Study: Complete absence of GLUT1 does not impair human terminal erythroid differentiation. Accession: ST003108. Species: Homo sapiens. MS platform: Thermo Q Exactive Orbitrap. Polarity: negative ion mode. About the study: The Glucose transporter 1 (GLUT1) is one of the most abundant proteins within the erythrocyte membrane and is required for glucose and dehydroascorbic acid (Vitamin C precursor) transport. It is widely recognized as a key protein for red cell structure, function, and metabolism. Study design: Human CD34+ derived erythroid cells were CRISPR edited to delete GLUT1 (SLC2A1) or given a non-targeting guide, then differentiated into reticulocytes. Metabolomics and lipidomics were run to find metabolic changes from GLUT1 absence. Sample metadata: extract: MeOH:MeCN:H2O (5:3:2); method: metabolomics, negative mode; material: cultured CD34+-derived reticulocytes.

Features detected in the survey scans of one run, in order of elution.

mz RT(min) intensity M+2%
400.226 1.99 2.4e4 -
185.154 1.99 1.0e4 -
449.312 2.00 5.4e4 -
551.380 2.00 5.1e4 -
309.205 2.00 4.3e4 -
281.175 2.00 4.2e4 -
271.191 2.00 3.4e4 -
778.574 2.00 2.4e4 -
784.511 2.00 2.0e4 -
159.938 2.00 1.8e4 -
437.267 2.00 1.7e4 -
237.149 2.00 1.5e4 -
446.242 2.00 1.1e4 -
736.493 2.00 9.5e3 -
179.055 2.00 8.6e3 -
860.544 2.00 6.7e4 -
786.530 2.00 6.2e4 -
840.574 2.00 5.6e4 20
275.036 2.00 5.5e4 -
74.988 2.00 5.3e4 -
745.550 2.00 4.9e4 -
299.186 2.00 2.9e4 -
824.544 2.00 2.9e4 -
816.576 2.00 2.8e4 -
830.498 2.00 2.8e4 -
594.123 2.00 2.7e4 -
383.174 2.00 2.2e4 -
367.262 2.00 2.2e4 -
207.138 2.00 2.1e4 -
405.267 2.00 2.1e4 -
868.605 2.00 2.1e4 -
858.528 2.00 1.8e4 -
760.513 2.00 1.7e4 -
714.508 2.00 1.5e4 -
796.548 2.00 1.5e4 -
768.552 2.00 1.4e4 -
447.172 2.00 1.4e4 -
764.555 2.00 1.4e4 -
838.597 2.00 1.3e4 -
775.597 2.00 1.3e4 -
444.142 2.00 1.3e4 -
759.566 2.00 1.3e4 -
850.559 2.00 1.1e4 -
421.262 2.00 1.1e4 -
824.509 2.00 1.0e4 -
764.583 2.00 1.0e4 -
295.086 2.00 8.6e3 -
187.097 2.00 8.4e3 -
193.159 2.01 5.2e4 -
289.144 2.01 4.8e4 -
818.591 2.01 4.7e4 -
761.581 2.01 4.4e4 -
854.591 2.01 3.9e4 -
788.546 2.01 3.9e4 -
830.591 2.01 3.9e4 -
832.511 2.01 3.8e4 -
237.113 2.01 3.6e4 -
251.165 2.01 3.1e4 -
821.565 2.01 2.7e4 -
764.523 2.01 2.6e4 -
752.555 2.01 2.6e4 -
782.497 2.01 2.5e4 -
796.513 2.01 2.5e4 -
790.596 2.01 2.5e4 -
311.117 2.01 2.4e4 -
299.026 2.01 2.3e4 -
429.180 2.01 2.2e4 -
359.262 2.01 2.2e4 -
816.533 2.01 2.1e4 -
910.454 2.01 2.0e4 -
843.550 2.01 2.0e4 -
277.033 2.01 1.9e4 -
902.685 2.01 1.6e4 -
93.017 2.01 1.6e4 -
283.191 2.01 1.5e4 -
758.498 2.01 1.3e4 -
774.543 2.01 1.2e4 -
853.579 2.01 1.2e4 -
844.607 2.01 1.1e4 -
740.522 2.01 1.1e4 -
858.623 2.01 1.1e4 -
864.575 2.01 1.1e4 -
297.170 2.01 5.6e4 -
155.106 2.01 5.3e4 -
689.427 2.01 3.3e4 -
700.529 2.01 1.6e4 -
773.582 2.01 1.5e4 -
568.362 2.01 1.2e4 -
461.116 2.01 1.1e4 -
569.348 2.02 5.6e4 -
191.107 2.02 3.4e4 -
441.249 2.02 3.1e4 -
477.247 2.02 2.2e4 -
349.202 2.02 1.9e4 -
746.513 2.02 9.5e3 -
131.070 2.02 9.0e3 -
869.609 2.02 8.6e3 -
85.027 2.02 5.8e3 -
495.169 2.03 5.5e4 -
347.015 2.03 3.1e4 -
